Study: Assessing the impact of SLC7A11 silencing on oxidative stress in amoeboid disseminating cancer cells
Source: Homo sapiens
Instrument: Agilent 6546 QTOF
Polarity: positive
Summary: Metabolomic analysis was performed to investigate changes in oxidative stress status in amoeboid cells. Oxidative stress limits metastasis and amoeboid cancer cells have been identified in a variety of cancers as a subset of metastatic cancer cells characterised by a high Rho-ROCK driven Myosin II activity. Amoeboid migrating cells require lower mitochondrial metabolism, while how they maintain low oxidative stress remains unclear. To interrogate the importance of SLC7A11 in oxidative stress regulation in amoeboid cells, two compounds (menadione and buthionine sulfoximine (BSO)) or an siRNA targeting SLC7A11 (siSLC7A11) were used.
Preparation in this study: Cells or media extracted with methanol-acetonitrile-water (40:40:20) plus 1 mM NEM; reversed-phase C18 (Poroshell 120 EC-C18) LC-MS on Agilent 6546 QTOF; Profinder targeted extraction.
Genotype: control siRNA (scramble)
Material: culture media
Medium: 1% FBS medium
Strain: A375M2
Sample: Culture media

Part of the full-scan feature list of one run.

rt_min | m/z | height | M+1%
0.10 | 1068.856 | 1.5e4 | -
0.15 | 539.439 | 1.3e4 | -
0.15 | 555.438 | 8.6e3 | -
0.18 | 1051.855 | 3.3e4 | -
0.18 | 288.920 | 1.2e4 | -
0.18 | 481.259 | 9.1e3 | -
0.18 | 101.107 | 8.6e3 | -
0.18 | 220.934 | 8.5e3 | -
0.18 | 745.415 | 5.3e3 | -
0.20 | 282.903 | 1.4e4 | -
0.20 | 350.890 | 1.3e4 | -
0.20 | 480.847 | 7.5e3 | -
0.20 | 575.460 | 6.2e3 | -
0.22 | 328.896 | 1.2e4 | -
0.22 | 458.853 | 9.6e3 | -
0.22 | 599.363 | 7.9e3 | 43
0.22 | 266.926 | 5.8e3 | -
0.23 | 140.916 | 3.1e4 | -
0.23 | 110.008 | 2.1e4 | -
0.23 | 339.371 | 2.1e4 | 37
0.23 | 344.873 | 2.1e4 | -
0.23 | 143.996 | 2.0e4 | -
0.23 | 214.926 | 1.5e4 | -
0.23 | 128.018 | 1.4e4 | -
0.23 | 162.972 | 1.3e4 | -
0.23 | 474.830 | 1.1e4 | -
0.23 | 218.909 | 7.7e3 | -
0.23 | 125.985 | 6.6e3 | -
0.23 | 385.170 | 6.1e3 | -
0.23 | 215.919 | 5.8e3 | -
0.23 | 170.926 | 5.6e3 | -
0.25 | 100.956 | 5.1e3 | -
0.27 | 555.384 | 1.6e4 | -
0.28 | 186.006 | 1.3e4 | -
0.30 | 136.930 | 1.7e4 | -
0.30 | 140.001 | 1.3e4 | -
0.35 | 143.153 | 7.7e3 | -
0.38 | 126.127 | 3.2e4 | 13
0.40 | 120.935 | 2.0e4 | -
0.40 | 160.180 | 1.6e4 | -
